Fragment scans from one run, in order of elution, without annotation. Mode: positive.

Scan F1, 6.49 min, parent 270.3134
1) 171.069,0.060
2) 191.100,0.087
3) 202.897,0.082
4) 203.981,0.117
5) 210.971,0.155
6) 215.175,0.068
7) 216.051,0.131
8) 217.186,0.074
9) 243.931,0.087
10) 270.313,1.000

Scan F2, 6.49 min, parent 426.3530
1) 85.030,0.304
2) 151.142,0.048
3) 175.137,0.051
4) 220.937,0.049
5) 303.111,0.056
6) 337.209,0.059
7) 373.223,0.063
8) 406.297,0.052
9) 424.339,0.088
10) 426.359,1.000

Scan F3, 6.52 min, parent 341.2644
1) 125.918,0.123
2) 154.079,0.075
3) 155.974,0.077
4) 217.123,0.069
5) 267.837,0.092
6) 283.257,0.192
7) 290.107,0.097
8) 296.094,0.089
9) 317.014,0.080
10) 341.266,1.000

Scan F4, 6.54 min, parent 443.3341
1) 100.076,0.189
2) 174.032,0.107
3) 212.066,0.088
4) 365.405,0.094
5) 398.003,0.094
6) 410.021,0.116
7) 423.267,0.128
8) 427.769,0.098
9) 441.324,0.085
10) 443.334,1.000

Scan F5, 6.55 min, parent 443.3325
1) 80.955,0.087
2) 211.929,0.069
3) 253.921,0.078
4) 257.142,0.064
5) 273.017,0.069
6) 317.088,0.085
7) 344.205,0.076
8) 411.320,0.069
9) 418.318,0.094
10) 443.337,1.000

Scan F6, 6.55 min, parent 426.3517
1) 85.029,1.000
2) 95.085,0.088
3) 167.009,0.101
4) 259.172,0.101
5) 270.112,0.108
6) 322.873,0.124
7) 367.281,0.088
8) 379.068,0.098
9) 402.759,0.098
10) 424.337,0.306

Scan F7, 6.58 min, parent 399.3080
1) 85.030,0.306
2) 231.162,0.070
3) 232.968,0.084
4) 266.264,0.081
5) 310.314,0.062
6) 341.270,0.205
7) 360.228,0.084
8) 368.005,0.075
9) 389.213,0.068
10) 399.305,1.000

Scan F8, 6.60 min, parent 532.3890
1) 146.981,0.155
2) 176.997,0.214
3) 265.876,0.150
4) 276.118,0.160
5) 451.730,0.155
6) 471.324,0.150
7) 501.783,0.230
8) 530.248,0.160
9) 530.416,0.160
10) 532.392,1.000

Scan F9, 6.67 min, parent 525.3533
1) 155.011,0.134
2) 167.980,0.094
3) 173.020,0.178
4) 184.073,1.000
5) 339.289,0.123
6) 341.305,0.368
7) 342.315,0.176
8) 508.308,0.180
9) 523.357,0.092
10) 525.357,0.759

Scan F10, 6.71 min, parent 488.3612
1) 194.037,0.136
2) 256.322,0.147
3) 266.925,0.147
4) 280.302,0.136
5) 312.941,0.130
6) 313.274,0.576
7) 413.267,0.136
8) 429.259,0.141
9) 436.454,0.136
10) 488.366,1.000

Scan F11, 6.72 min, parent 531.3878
1) 90.949,0.019
2) 184.070,0.019
3) 185.074,0.019
4) 220.023,0.019
5) 223.143,0.034
6) 337.159,0.025
7) 392.882,0.020
8) 399.208,0.021
9) 517.670,0.021
10) 531.387,1.000

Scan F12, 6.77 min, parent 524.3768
1) 86.099,0.054
2) 104.111,0.028
3) 125.001,0.030
4) 184.072,1.000
5) 185.077,0.045
6) 339.284,0.050
7) 341.303,0.164
8) 342.309,0.026
9) 506.367,0.025
10) 524.372,0.402

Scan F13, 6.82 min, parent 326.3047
1) 77.011,0.426
2) 111.120,0.558
3) 121.106,0.475
4) 155.183,0.640
5) 285.093,0.640
6) 299.142,0.525
7) 303.182,0.492
8) 309.274,1.000
9) 310.039,0.475
10) 321.208,0.525

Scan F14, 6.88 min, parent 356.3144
1) 120.062,0.121
2) 149.139,0.141
3) 162.950,0.109
4) 184.073,0.141
5) 195.841,0.125
6) 258.863,0.152
7) 280.081,0.125
8) 296.298,0.395
9) 332.305,0.176
10) 356.313,1.000

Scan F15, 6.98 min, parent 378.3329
1) 124.997,0.100
2) 213.938,0.056
3) 300.155,0.061
4) 311.186,0.111
5) 312.236,0.092
6) 320.329,0.072
7) 323.144,0.058
8) 329.197,0.078
9) 345.344,0.056
10) 378.331,1.000

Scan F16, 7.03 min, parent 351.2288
1) 103.037,0.079
2) 130.999,0.075
3) 204.956,0.068
4) 228.979,0.070
5) 256.257,0.077
6) 277.040,0.066
7) 307.155,0.063
8) 313.207,0.063
9) 349.172,0.061
10) 351.227,1.000

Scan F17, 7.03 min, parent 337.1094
1) 100.077,0.654
2) 122.062,0.923
3) 139.113,0.885
4) 168.965,0.923
5) 194.076,0.885
6) 211.075,1.000
7) 241.848,0.692
8) 253.144,0.692
9) 296.152,0.692
10) 321.314,0.692

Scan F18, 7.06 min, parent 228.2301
1) 108.043,0.060
2) 118.037,0.079
3) 144.998,0.089
4) 152.014,0.073
5) 163.940,0.070
6) 184.113,0.114
7) 185.029,0.051
8) 186.951,0.161
9) 213.109,0.092
10) 228.231,1.000

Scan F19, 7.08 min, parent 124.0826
1) 115.963,0.056
2) 116.970,0.035
3) 124.086,1.000

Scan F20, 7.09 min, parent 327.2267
1) 95.019,0.067
2) 131.054,0.075
3) 145.059,0.070
4) 146.958,0.054
5) 184.070,0.067
6) 185.046,0.064
7) 251.092,0.090
8) 292.100,0.070
9) 303.182,0.070
10) 327.229,1.000

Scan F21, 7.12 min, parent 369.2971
1) 84.093,0.045
2) 122.857,0.041
3) 175.018,0.041
4) 255.982,0.029
5) 279.199,0.030
6) 325.328,0.030
7) 333.265,0.032
8) 353.339,0.044
9) 353.995,0.039
10) 369.297,1.000

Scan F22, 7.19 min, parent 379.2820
1) 90.059,0.063
2) 149.011,0.047
3) 184.071,0.110
4) 263.169,0.056
5) 298.100,0.069
6) 334.154,0.060
7) 337.208,0.087
8) 359.348,0.051
9) 377.183,0.060
10) 379.282,1.000

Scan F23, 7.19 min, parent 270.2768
1) 85.101,0.171
2) 111.120,0.052
3) 135.006,0.049
4) 139.049,0.052
5) 145.140,0.070
6) 201.110,0.093
7) 270.280,1.000

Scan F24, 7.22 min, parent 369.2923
1) 116.966,0.077
2) 215.179,0.071
3) 254.920,0.063
4) 321.002,0.080
5) 324.319,0.102
6) 327.338,0.085
7) 341.193,0.080
8) 351.028,0.080
9) 366.977,0.088
10) 369.296,1.000

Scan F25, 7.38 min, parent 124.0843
1) 118.959,0.076
2) 124.087,1.000

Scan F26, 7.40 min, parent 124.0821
1) 115.965,0.047
2) 124.086,1.000

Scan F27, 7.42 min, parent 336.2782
1) 137.132,0.108
2) 149.009,0.087
3) 169.032,0.101
4) 187.117,0.115
5) 204.137,0.091
6) 224.150,0.140
7) 227.202,0.101
8) 265.152,0.087
9) 293.719,0.077
10) 336.277,1.000

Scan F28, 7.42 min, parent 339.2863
1) 99.087,0.015
2) 135.120,0.014
3) 148.182,0.019
4) 209.186,0.014
5) 228.913,0.021
6) 229.055,0.020
7) 322.308,0.018
8) 337.105,0.229
9) 337.276,0.036
10) 339.285,1.000

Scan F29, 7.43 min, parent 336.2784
1) 85.104,0.403
2) 131.002,0.458
3) 149.124,0.431
4) 187.134,0.444
5) 196.144,0.986
6) 205.147,1.000
7) 217.967,0.389
8) 237.223,0.431
9) 298.140,0.542
10) 334.285,0.667

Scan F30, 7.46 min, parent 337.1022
1) 179.079,0.086
2) 208.207,0.057
3) 233.149,0.057
4) 234.150,0.057
5) 236.870,0.075
6) 294.725,0.063
7) 302.988,0.060
8) 312.244,0.060
9) 331.219,0.374
10) 337.104,1.000

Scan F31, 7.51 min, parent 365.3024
1) 90.976,0.033
2) 95.091,0.047
3) 130.019,0.038
4) 184.074,0.125
5) 196.866,0.044
6) 264.998,0.045
7) 299.900,0.047
8) 339.120,0.036
9) 363.246,0.042
10) 365.303,1.000

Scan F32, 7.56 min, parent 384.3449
1) 152.075,0.101
2) 176.990,0.104
3) 205.900,0.110
4) 268.297,0.151
5) 324.325,0.230
6) 331.218,0.101
7) 332.338,0.123
8) 368.381,0.113
9) 381.255,0.107
10) 384.342,1.000

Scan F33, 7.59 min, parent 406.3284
1) 127.111,0.066
2) 172.954,0.082
3) 184.074,0.119
4) 211.087,0.071
5) 269.086,0.068
6) 337.095,0.079
7) 357.231,0.099
8) 360.331,0.208
9) 389.268,0.077
10) 406.331,1.000

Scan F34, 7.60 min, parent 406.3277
1) 111.112,0.133
2) 121.100,0.080
3) 125.095,0.083
4) 140.067,0.077
5) 184.073,0.073
6) 253.121,0.080
7) 264.239,0.073
8) 339.221,0.153
9) 360.315,0.167
10) 406.331,1.000

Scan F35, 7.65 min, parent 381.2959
1) 104.105,0.080
2) 165.083,0.089
3) 170.994,0.080
4) 173.047,0.083
5) 184.073,0.231
6) 323.181,0.093
7) 338.314,0.096
8) 338.334,0.089
9) 339.187,0.093
10) 381.297,1.000

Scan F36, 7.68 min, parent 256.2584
1) 84.083,0.102
2) 89.064,0.115
3) 97.105,0.076
4) 120.973,0.066
5) 162.118,0.071
6) 172.073,0.060
7) 212.040,0.073
8) 238.254,0.066
9) 251.913,0.073
10) 256.262,1.000

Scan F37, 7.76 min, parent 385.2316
1) 102.054,0.086
2) 227.202,0.062
3) 245.922,0.116
4) 296.328,0.078
5) 323.680,0.076
6) 338.337,0.122
7) 339.053,0.086
8) 339.339,0.081
9) 383.271,0.127
10) 385.231,1.000

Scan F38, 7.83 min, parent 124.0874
1) 84.049,0.045
2) 124.088,1.000

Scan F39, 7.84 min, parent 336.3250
1) 98.978,0.659
2) 135.116,0.683
3) 137.131,0.708
4) 151.075,0.537
5) 180.865,0.537
6) 190.119,0.537
7) 216.870,0.829
8) 296.147,0.780
9) 319.307,1.000
10) 336.323,0.805

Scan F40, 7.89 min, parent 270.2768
1) 97.102,0.081
2) 140.077,0.078
3) 202.967,0.081
4) 270.276,1.000

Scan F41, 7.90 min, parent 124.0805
1) 74.942,0.537
2) 97.075,0.388
3) 115.963,1.000
4) 116.973,0.269

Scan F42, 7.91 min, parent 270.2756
1) 98.105,0.104
2) 172.163,0.063
3) 216.864,0.063
4) 233.065,0.107
5) 243.212,0.050
6) 253.268,0.063
7) 258.170,0.123
8) 270.278,1.000

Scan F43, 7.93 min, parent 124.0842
1) 83.061,0.030
2) 85.947,0.027
3) 90.949,0.054
4) 124.087,1.000

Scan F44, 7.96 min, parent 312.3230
1) 149.062,0.097
2) 168.032,0.040
3) 242.848,0.040
4) 270.283,0.037
5) 273.298,0.048
6) 287.839,0.038
7) 288.850,0.035
8) 295.233,0.042
9) 310.297,0.065
10) 312.324,1.000

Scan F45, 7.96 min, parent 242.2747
1) 129.070,0.783
2) 183.101,1.000
3) 197.025,0.869
4) 203.080,0.696

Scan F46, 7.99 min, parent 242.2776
1) 82.075,0.611
2) 96.093,0.777
3) 97.099,0.861
4) 109.102,0.639
5) 150.983,0.694
6) 166.983,0.639
7) 184.884,1.000
8) 185.021,0.888
9) 208.023,0.555
10) 227.136,0.694

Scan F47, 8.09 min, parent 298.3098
1) 83.089,0.078
2) 184.833,0.075
3) 184.887,0.129
4) 196.096,0.066
5) 214.218,0.095
6) 224.170,0.069
7) 258.276,0.075
8) 279.225,0.069
9) 296.290,0.072
10) 298.308,1.000

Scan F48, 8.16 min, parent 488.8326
1) 80.950,0.313
2) 95.085,0.344
3) 176.985,0.354
4) 177.108,0.406
5) 184.893,0.771
6) 210.110,0.302
7) 238.850,0.333
8) 250.963,0.375
9) 403.979,0.437
10) 488.836,1.000

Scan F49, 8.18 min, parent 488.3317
1) 144.077,0.065
2) 179.025,0.065
3) 184.886,0.089
4) 226.945,0.166
5) 269.863,0.083
6) 351.197,0.074
7) 427.251,0.068
8) 446.979,0.086
9) 477.341,0.083
10) 488.336,1.000

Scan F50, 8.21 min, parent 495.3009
1) 162.903,0.077
2) 179.178,0.080
3) 184.071,0.133
4) 184.886,0.086
5) 190.888,0.109
6) 198.881,0.095
7) 226.951,0.112
8) 302.837,0.092
9) 387.080,0.080
10) 495.294,1.000

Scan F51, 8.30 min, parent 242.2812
1) 85.103,0.063
2) 116.966,0.063
3) 142.002,0.050
4) 199.224,0.069
5) 200.089,0.058
6) 200.917,0.091
7) 202.192,0.055
8) 242.282,1.000

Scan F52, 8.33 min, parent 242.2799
1) 85.106,0.120
2) 182.892,0.052
3) 184.885,0.286
4) 198.188,0.049
5) 242.282,1.000

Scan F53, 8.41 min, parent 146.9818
1) 119.963,0.052
2) 120.073,0.058
3) 123.965,1.000
4) 133.958,0.058
5) 146.980,0.194

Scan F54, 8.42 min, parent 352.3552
1) 100.084,0.115
2) 134.076,0.089
3) 165.087,0.063
4) 168.873,0.121
5) 184.074,0.280
6) 226.957,0.081
7) 250.868,0.058
8) 350.126,0.058
9) 350.322,0.092
10) 352.354,1.000

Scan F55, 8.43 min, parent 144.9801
1) 103.951,0.035
2) 104.049,0.051
3) 118.968,0.166
4) 120.968,0.047
5) 121.967,1.000
6) 123.966,0.102
7) 131.957,0.035
8) 144.980,0.091

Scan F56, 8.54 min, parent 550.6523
1) 82.942,0.298
2) 184.885,0.532
3) 279.275,0.287
4) 296.255,0.638
5) 298.346,1.000
6) 379.360,0.351
7) 389.384,0.277
8) 545.955,0.287
9) 547.268,0.330
10) 547.377,0.330

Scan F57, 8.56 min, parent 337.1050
1) 170.151,0.486
2) 209.125,0.514
3) 237.094,0.628
4) 254.868,0.657
5) 272.870,0.657
6) 293.905,1.000
7) 295.201,0.486
8) 301.871,0.514

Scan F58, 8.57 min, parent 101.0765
1) 98.008,1.000
2) 99.496,0.744

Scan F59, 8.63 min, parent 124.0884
1) 83.061,0.034
2) 107.059,0.014
3) 114.843,0.023
4) 115.962,0.011
5) 124.086,1.000

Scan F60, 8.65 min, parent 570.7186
1) 244.162,0.080
2) 262.131,0.083
3) 283.256,0.078
4) 300.290,0.110
5) 302.883,0.080
6) 336.946,0.080
7) 346.778,0.099
8) 562.365,0.086
9) 568.572,0.078
10) 570.722,1.000

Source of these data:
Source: Homo sapiens
MS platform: impact
Preparation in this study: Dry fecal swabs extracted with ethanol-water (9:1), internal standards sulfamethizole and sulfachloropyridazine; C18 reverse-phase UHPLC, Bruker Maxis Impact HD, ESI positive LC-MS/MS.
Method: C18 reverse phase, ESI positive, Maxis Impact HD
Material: feces
Extract: ethanol-water (9:1)
Clinical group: healthy
Time: day 2
Study: Malawi Legume Study
Accession: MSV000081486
